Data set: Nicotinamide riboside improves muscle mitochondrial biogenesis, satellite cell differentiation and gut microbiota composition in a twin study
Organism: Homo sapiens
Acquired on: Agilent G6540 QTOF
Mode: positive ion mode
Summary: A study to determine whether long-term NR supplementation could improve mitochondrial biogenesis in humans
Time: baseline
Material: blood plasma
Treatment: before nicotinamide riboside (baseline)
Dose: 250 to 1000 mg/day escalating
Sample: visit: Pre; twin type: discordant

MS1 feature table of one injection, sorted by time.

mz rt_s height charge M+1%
943.290 205 6.8e2 - -
1002.084 205 6.7e2 - -
945.284 205 6.7e2 - -
962.223 205 5.9e2 - -
991.134 205 5.4e2 - -
796.783 205 5.1e2 - -
203.064 205 4.1e2 - -
1006.077 206 2.0e3 - -
334.694 206 1.8e3 - -
412.620 206 1.5e3 - -
116.891 206 1.3e3 - -
488.549 206 1.1e3 - -
634.418 206 1.1e3 - -
55.989 206 1.0e3 - -
708.352 206 9.6e2 - -
1014.071 206 8.3e2 - -
239.148 206 8.1e2 - -
968.214 206 8.1e2 - -
190.823 206 7.7e2 - -
414.619 206 6.7e2 - -
199.063 206 5.5e2 - -
706.350 206 5.4e2 - -
989.140 206 5.2e2 - -
381.340 206 4.2e2 - -
486.553 206 1.9e3 - -
410.623 206 1.7e3 - -
484.556 206 1.5e3 - -
560.486 206 1.3e3 - -
636.416 206 8.8e2 - -
562.484 206 8.7e2 - -
395.358 206 8.1e2 - -
482.560 206 7.8e2 - -
564.480 206 7.3e2 - -
964.219 206 7.1e2 - -
91.966 206 6.0e2 - -
71.037 207 7.3e2 - -
191.054 207 5.3e2 - -
264.756 208 1.4e3 - -
73.034 209 4.8e2 - -
340.684 211 9.2e2 - -
195.149 211 7.1e2 - -
391.337 211 4.2e2 - -
184.047 212 7.9e2 - -
260.071 212 6.9e2 - -
1008.073 212 6.4e2 - -
258.101 212 6.3e2 - -
311.315 212 5.7e2 - -
145.097 212 4.3e2 - -
408.625 213 9.6e2 - -
81.988 213 6.2e2 - -
223.063 213 5.0e2 - -
994.095 213 4.9e2 - -
290.284 213 4.4e2 - -
564.477 213 4.2e2 - -
926.354 213 3.8e2 - -
225.034 213 1.7e3 - -
275.734 213 1.5e3 - -
336.323 213 1.4e3 - -
276.198 213 9.7e2 - -
269.976 213 8.3e2 - -
594.159 213 6.7e2 - -
758.568 213 6.5e2 - -
990.103 213 6.1e2 - -
1014.061 213 6.0e2 - -
219.068 213 5.9e2 - -
217.003 213 5.6e2 - -
254.808 213 5.5e2 - -
297.244 213 5.2e2 - -
109.076 213 5.0e2 - -
435.180 213 4.9e2 - -
988.104 213 4.7e2 - -
203.063 213 4.3e2 - -
1012.065 213 4.2e2 - -
337.142 214 2.0e3 - -
283.007 214 1.7e3 - -
285.005 214 1.6e3 - -
366.372 214 1.1e3 - -
276.195 214 9.8e2 - -
273.737 214 8.1e2 - -
513.420 214 7.5e2 - -
992.097 214 6.1e2 - -
190.824 214 6.0e2 - -
506.215 214 5.2e2 - -
320.962 214 4.7e2 - -
349.951 214 4.6e2 - -
786.280 214 4.2e2 - -
760.584 214 4.0e2 - -
115.060 214 3.9e2 - -
189.059 214 1.1e3 - -
496.340 214 1.1e3 - -
122.081 214 1.0e3 - -
408.179 214 8.6e2 - -
364.142 214 7.3e2 - -
346.133 214 6.8e2 - -
277.731 214 6.5e2 - -
391.285 214 6.4e2 - -
292.902 214 6.0e2 - -
817.718 214 6.0e2 - -
334.309 214 5.8e2 - -
542.513 214 5.7e2 - -
472.576 214 4.3e2 - -
281.249 214 3.9e2 - -
376.297 215 1.8e3 - -
470.579 215 7.3e2 - -
544.510 215 6.6e2 - -
520.340 215 6.3e2 - -
157.133 215 5.8e2 - -
675.674 215 5.6e2 - -
358.090 215 5.2e2 - -
440.376 215 4.8e2 - -
1004.076 215 4.4e2 - -
760.578 215 4.0e2 - -
546.506 215 3.9e2 - -
139.051 215 3.8e2 - -
312.156 216 1.0e3 - -
227.032 216 8.6e2 - -
318.718 216 7.5e2 - -
428.338 216 7.0e2 - -
396.646 216 6.8e2 - -
381.342 216 6.4e2 - -
394.649 216 6.1e2 - -
337.328 216 6.0e2 - -
338.145 216 5.9e2 - -
275.093 216 5.6e2 - -
819.710 216 5.5e2 - -
239.084 216 4.6e2 - -
251.154 216 4.3e2 - -
261.078 216 4.1e2 - -
351.330 216 4.0e2 - -
525.136 216 4.0e2 - -
367.374 216 3.9e2 - -
244.191 216 1.2e3 - -
547.398 216 6.6e2 1 49
281.000 216 4.3e2 - -
615.088 216 4.3e2 - -
796.781 216 4.2e2 - -
199.179 216 4.0e2 - -
277.049 216 3.8e2 - -
369.383 217 7.3e2 - -
243.134 217 7.2e2 - -
352.324 217 5.2e2 - -
279.029 217 5.0e2 - -
794.786 217 4.2e2 - -
128.071 217 4.0e2 - -
246.784 217 7.7e2 - -
468.581 217 6.4e2 - -
391.344 217 4.9e2 - -
857.574 217 4.8e2 - -
440.384 217 4.0e2 - -
302.123 218 1.1e3 - -
320.718 218 1.0e3 - -
323.052 218 9.9e2 - -
311.311 218 9.2e2 - -
319.285 218 5.1e2 - -
365.348 218 4.3e2 - -
346.073 218 4.2e2 - -
262.164 218 3.9e2 - -
196.023 219 1.7e3 - -
527.434 219 1.1e3 - -
272.233 219 6.7e2 - -
322.714 219 6.7e2 - -
615.485 219 6.3e2 - -
266.103 219 6.1e2 - -
222.112 219 5.9e2 - -
350.109 219 5.0e2 - -
193.141 219 4.3e2 - -
556.442 219 1.8e3 - -
571.460 219 1.2e3 - -
227.170 219 1.0e3 - -
103.051 219 4.8e2 - -
815.719 219 4.5e2 - -
133.076 219 4.2e2 - -
375.098 220 9.1e2 - -
409.372 220 7.5e2 - -
262.252 220 5.9e2 - -
585.358 220 4.8e2 - -
604.384 220 4.1e2 - -
644.494 221 8.0e2 - -
199.064 221 7.8e2 - -
402.098 221 6.5e2 - -
425.366 221 6.3e2 - -
351.327 221 6.2e2 - -
256.173 221 4.4e2 - -
197.126 221 4.4e2 - -
206.189 221 3.9e2 - -
226.181 221 8.3e2 - -
454.374 221 5.1e2 - -
227.174 222 9.9e2 - -
162.060 222 5.7e2 - -
273.048 222 1.8e3 - -
131.117 222 1.5e3 - -
363.312 222 6.2e2 - -
282.278 222 6.1e2 - -
288.228 222 4.9e2 - -
243.288 223 1.2e3 - -
377.326 223 1.1e3 - -
244.787 223 8.2e2 - -
707.491 223 7.4e2 - -
145.104 223 7.1e2 - -
381.344 223 5.6e2 - -
538.535 223 5.4e2 - -
798.784 223 4.9e2 - -
585.475 223 4.7e2 - -
483.409 224 1.4e3 - -
628.499 224 8.3e2 - -
565.565 224 6.6e2 - -
195.148 224 5.8e2 - -
283.175 224 4.9e2 - -
312.160 224 4.8e2 - -
428.339 224 8.0e2 1 33
96.922 224 7.6e2 - -
391.339 224 6.5e2 - -
162.126 224 4.2e2 - -
226.159 225 1.3e3 - -
114.065 225 7.5e2 - -
285.295 225 4.7e2 - -
282.282 225 4.5e2 - -
210.160 225 4.4e2 - -
347.312 225 4.3e2 - -
350.114 225 3.8e2 - -
168.122 225 6.1e2 - -
81.988 225 4.5e2 - -
172.851 225 4.4e2 - -
658.510 226 8.5e2 - -
122.054 226 6.9e2 - -
378.326 226 6.2e2 - -
224.129 226 5.8e2 - -
189.053 226 4.9e2 - -
157.132 226 4.4e2 - -
422.353 226 3.8e2 - -
172.097 227 6.1e2 - -
708.491 227 5.6e2 - -
396.355 227 4.6e2 - -
484.398 227 3.9e2 - -
122.095 227 9.1e2 - -
164.075 227 7.3e2 - -
282.278 227 5.2e2 - -
528.434 227 5.1e2 - -
281.092 227 4.2e2 - -
124.039 227 3.9e2 - -
541.450 228 6.8e2 - -
372.273 228 5.0e2 - -
601.471 228 4.4e2 - -
584.473 228 1.2e3 - -
109.075 228 5.0e2 - -
440.381 228 4.7e2 - -
98.918 229 3.9e2 - -
176.142 230 4.7e2 - -
111.091 230 4.2e2 - -
701.410 230 4.2e2 - -
380.337 230 1.9e3 - -
600.468 230 1.2e3 - -
454.369 230 4.8e2 - -
659.512 230 4.5e2 - -
181.134 231 7.1e2 - -
262.253 231 6.7e2 - -
702.536 231 6.5e2 - -
365.344 231 4.9e2 - -
195.186 232 6.0e2 - -
257.223 232 5.3e2 - -
454.383 232 4.5e2 - -
309.299 232 4.2e2 - -
224.125 232 3.8e2 - -
336.317 232 9.4e2 - -
497.423 232 7.9e2 - -
203.064 232 6.8e2 - -
272.235 232 5.2e2 - -
453.342 232 4.6e2 - -
115.085 232 4.0e2 - -
277.199 232 3.8e2 - -
464.193 233 1.3e3 1 45
290.284 233 4.4e2 - -
364.341 233 1.4e3 - -
439.382 233 1.3e3 - -
158.154 233 8.8e2 - -
428.384 233 5.9e2 - -
139.049 233 5.2e2 - -
125.072 233 4.9e2 - -
356.075 233 4.5e2 - -
688.515 233 4.2e2 - -
428.336 234 8.6e2 - -
213.195 234 6.6e2 - -
193.142 234 6.0e2 - -
672.526 234 4.9e2 - -
288.230 234 4.2e2 - -
308.294 235 1.7e3 - -
312.325 235 9.8e2 - -
153.138 235 6.4e2 - -
392.289 235 5.0e2 - -
396.359 235 4.9e2 - -
466.294 235 4.0e2 - -
322.285 235 9.4e2 - -
199.129 235 7.5e2 - -
237.232 235 7.3e2 - -
385.349 235 5.2e2 - -
708.499 235 5.1e2 - -
223.217 235 4.6e2 - -
272.233 236 5.5e2 - -
141.067 236 4.4e2 - -
133.076 236 4.2e2 - -
601.475 236 4.0e2 - -
131.162 236 5.6e2 - -
557.443 236 5.6e2 - -
319.284 236 5.0e2 - -
375.099 236 4.6e2 - -
572.464 236 4.1e2 - -
244.264 236 3.9e2 - -
336.313 237 8.8e2 - -
469.392 237 7.4e2 - -
200.128 237 6.4e2 - -
347.314 237 5.7e2 - -
378.325 237 5.5e2 - -
139.123 238 1.9e3 - -
136.112 238 1.3e3 - -
157.170 238 6.1e2 - -
256.175 238 5.4e2 - -
199.180 238 4.9e2 - -
158.069 238 4.5e2 - -
408.329 238 4.3e2 - -
540.447 238 1.7e3 - -
391.285 238 1.1e3 - -
358.092 238 5.7e2 - -
156.114 238 5.2e2 - -
229.200 238 4.4e2 - -
604.385 238 4.1e2 - -
122.081 239 8.0e2 - -
300.203 239 6.0e2 - -
252.203 239 4.9e2 - -
213.143 239 4.0e2 - -
288.290 239 1.9e3 - -
242.221 239 8.0e2 - -
316.320 239 7.1e2 - -
251.185 239 6.3e2 - -
195.146 239 4.5e2 - -
181.169 239 4.3e2 - -
289.293 240 6.6e2 - -
285.298 240 6.3e2 - -
210.160 240 5.8e2 - -
344.225 240 4.2e2 - -
209.164 240 4.0e2 - -
266.223 241 8.8e2 - -
565.564 241 5.8e2 - -
208.134 241 4.7e2 - -
239.148 241 9.9e2 - -
351.330 241 7.5e2 - -
311.314 241 7.1e2 - -
213.196 241 5.9e2 - -
440.375 241 4.0e2 - -
109.076 242 3.9e2 - -
378.322 243 7.5e2 - -
181.133 243 6.8e2 - -
193.142 243 6.3e2 - -
210.163 243 4.4e2 - -
273.121 244 1.5e3 - -
395.356 244 1.1e3 - -
204.171 244 4.6e2 - -
257.147 244 2.0e3 - -
494.811 245 6.5e2 - -
145.075 245 4.5e2 - -
365.343 245 4.2e2 - -
336.309 246 9.0e2 - -
223.152 246 4.0e2 - -
179.005 246 8.3e2 - -
181.170 246 5.8e2 - -
237.235 246 5.4e2 - -
262.253 247 6.3e2 - -
746.560 247 4.5e2 - -
118.418 247 4.4e2 - -
679.512 247 8.8e2 - -
171.149 247 7.3e2 - -
237.172 247 5.9e2 - -
309.226 247 5.2e2 - -
227.155 248 7.9e2 - -
89.059 248 5.3e2 - -
614.483 249 1.4e3 - -
351.330 249 8.2e2 - -
146.092 249 6.3e2 - -
585.478 249 4.6e2 - -
708.497 249 3.9e2 - -
382.378 249 5.5e2 - -
109.076 249 5.5e2 - -
422.349 249 4.4e2 - -
252.205 249 4.2e2 - -
257.223 249 4.1e2 - -
312.158 249 3.9e2 - -
157.133 250 8.3e2 - -
571.460 250 8.1e2 - -
334.308 250 5.1e2 - -
358.094 250 5.0e2 - -
325.199 250 4.6e2 - -
175.072 250 1.4e3 - -
425.365 250 7.9e2 - -
644.494 250 6.3e2 - -
454.378 250 4.4e2 - -
197.128 250 4.1e2 - -
169.132 250 3.9e2 - -
242.223 251 9.0e2 - -
175.144 251 9.0e2 - -
59.060 251 4.8e2 - -
62.060 251 4.2e2 - -
